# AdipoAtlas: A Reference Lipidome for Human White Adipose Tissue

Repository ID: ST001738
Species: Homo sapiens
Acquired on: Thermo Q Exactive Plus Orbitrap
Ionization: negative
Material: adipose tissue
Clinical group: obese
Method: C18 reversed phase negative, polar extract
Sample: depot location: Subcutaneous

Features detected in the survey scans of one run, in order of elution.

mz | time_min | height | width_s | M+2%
578.869 | 23.25 | 3.4e5 | 137 | -
860.847 | 23.25 | 8.2e4 | 78 | -
848.771 | 23.25 | 4.3e4 | 8 | -
181.976 | 23.25 | 3.7e4 | 7 | -
672.859 | 23.26 | 8.2e4 | 110 | -
432.865 | 23.26 | 7.5e4 | 124 | -
636.828 | 23.26 | 5.8e4 | 72 | -
556.874 | 23.27 | 3.9e4 | 77 | -
298.887 | 23.28 | 8.2e4 | 141 | -
928.834 | 23.28 | 4.7e4 | 78 | -
216.937 | 23.30 | 5.0e4 | 5 | -
724.872 | 23.32 | 2.6e5 | 103 | -
792.860 | 23.32 | 1.4e5 | 91 | -
662.830 | 23.32 | 3.9e4 | 49 | -
502.850 | 23.33 | 6.3e4 | 86 | -
850.818 | 23.33 | 6.2e4 | 54 | -
496.949 | 23.33 | 4.0e4 | 71 | -
216.937 | 23.33 | 3.9e4 | 2 | -
172.929 | 23.33 | 3.7e4 | 266 | -
134.865 | 23.35 | 1.0e6 | 16 | -
580.865 | 23.36 | 1.1e5 | 125 | -
216.937 | 23.39 | 5.5e4 | 12 | -
339.911 | 23.40 | 4.0e4 | 135 | -
134.047 | 23.42 | 5.6e4 | 348 | -
323.909 | 23.42 | 4.6e4 | 116 | -
181.976 | 23.50 | 3.8e4 | 6 | -
112.983 | 23.52 | 5.8e4 | 14 | -
137.024 | 23.53 | 1.0e5 | 329 | -
1323.932 | 23.55 | 5.5e4 | 25 | 45
184.007 | 23.56 | 2.1e5 | 398 | -
216.937 | 23.58 | 3.9e4 | 2 | -
205.014 | 23.61 | 6.2e4 | 11 | -
181.976 | 23.63 | 4.3e4 | 6 | -
158.978 | 23.67 | 1.2e6 | 23 | -
112.983 | 23.71 | 5.1e4 | 3 | -
181.976 | 23.72 | 4.0e4 | 6 | -
205.014 | 23.73 | 6.5e4 | 7 | -
205.014 | 23.76 | 5.5e4 | 8 | -
181.976 | 23.78 | 3.7e4 | 4 | -
239.060 | 23.79 | 5.1e4 | 30 | -
702.878 | 23.83 | 4.3e4 | 21 | -
181.976 | 23.83 | 3.9e4 | 5 | -
158.978 | 23.84 | 1.1e6 | 7 | -
134.865 | 23.86 | 8.8e5 | 33 | -
536.884 | 23.86 | 1.6e5 | 146 | -
566.903 | 23.86 | 1.4e5 | 140 | -
704.815 | 23.86 | 3.9e4 | 17 | -
216.937 | 23.87 | 5.0e4 | 36 | -
716.840 | 23.87 | 4.8e4 | 17 | -
134.865 | 23.91 | 9.5e5 | 7 | -
588.898 | 23.95 | 8.9e5 | 141 | -
158.975 | 23.95 | 5.4e5 | 12 | -
656.885 | 23.95 | 4.4e5 | 130 | -
634.890 | 23.95 | 9.4e4 | 140 | -
537.900 | 23.95 | 7.4e4 | 18 | -
636.828 | 23.95 | 5.1e4 | 21 | -
510.881 | 23.96 | 4.1e5 | 141 | -
205.014 | 23.97 | 4.4e4 | 9 | -
134.865 | 23.97 | 9.8e5 | 8 | -
782.831 | 23.99 | 8.2e4 | 18 | -
117.056 | 24.00 | 4.1e4 | 101 | -
112.983 | 24.06 | 5.0e4 | 2 | -
181.976 | 24.06 | 3.9e4 | 2 | -
205.014 | 24.10 | 6.8e4 | 4 | -
160.976 | 24.13 | 2.1e5 | 30 | -
205.014 | 24.13 | 8.2e4 | 5 | -
181.976 | 24.13 | 4.3e4 | 6 | -
231.931 | 24.14 | 2.2e5 | 510 | -
204.124 | 24.16 | 1.4e5 | 18 | -
138.987 | 24.16 | 6.4e4 | 16 | -
256.955 | 24.19 | 8.4e4 | 322 | -
160.976 | 24.20 | 2.1e5 | 6 | -
187.942 | 24.21 | 9.2e4 | 488 | -
112.982 | 24.25 | 5.1e4 | 3 | -
205.014 | 24.26 | 7.4e4 | 11 | -
181.976 | 24.27 | 4.3e4 | 6 | -
761.597 | 24.28 | 7.2e4 | 19 | -
216.937 | 24.29 | 5.3e4 | 8 | -
160.976 | 24.35 | 2.1e5 | 11 | -
560.886 | 24.35 | 3.9e4 | 22 | -
860.847 | 24.37 | 8.3e4 | 20 | -
657.889 | 24.37 | 6.1e4 | 22 | -
648.853 | 24.37 | 6.1e4 | 20 | -
590.902 | 24.37 | 4.8e4 | 23 | -
181.976 | 24.37 | 4.1e4 | 4 | -
792.860 | 24.38 | 1.5e5 | 20 | -
522.914 | 24.38 | 4.9e4 | 26 | -
265.875 | 24.38 | 4.4e4 | 18 | -
724.872 | 24.40 | 2.7e5 | 21 | -
640.839 | 24.40 | 6.4e4 | 20 | -
854.830 | 24.40 | 4.9e4 | 20 | -
928.835 | 24.40 | 4.7e4 | 19 | -
181.976 | 24.40 | 4.3e4 | 4 | -
786.843 | 24.41 | 6.9e4 | 20 | -
434.862 | 24.41 | 4.7e4 | 22 | -
808.834 | 24.41 | 3.7e4 | 19 | -
650.868 | 24.42 | 1.9e5 | 22 | -
594.843 | 24.42 | 5.1e4 | 20 | -
488.887 | 24.42 | 4.0e4 | 21 | -
850.818 | 24.43 | 5.5e4 | 18 | -
